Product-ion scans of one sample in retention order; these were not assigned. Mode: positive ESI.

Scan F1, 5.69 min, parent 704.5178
m/z 131.8823, intensità 5
m/z 199.8499, intensità 5
m/z 461.3344, intensità 29
m/z 475.3529, intensità 13
m/z 704.5187, intensità 100

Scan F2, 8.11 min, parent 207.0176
m/z 115.9642, intensità 100
m/z 116.9719, intensità 7
m/z 133.9747, intensità 39
m/z 156.9907, intensità 9
m/z 165.9911, intensità 7
m/z 184.0017, intensità 15

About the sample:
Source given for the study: environmental samples
Mass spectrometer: Q Exactive
Method: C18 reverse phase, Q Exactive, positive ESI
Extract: solid phase extraction (PPL), methanol
Material: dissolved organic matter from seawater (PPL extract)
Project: Lab ETNP 2017 and 2018
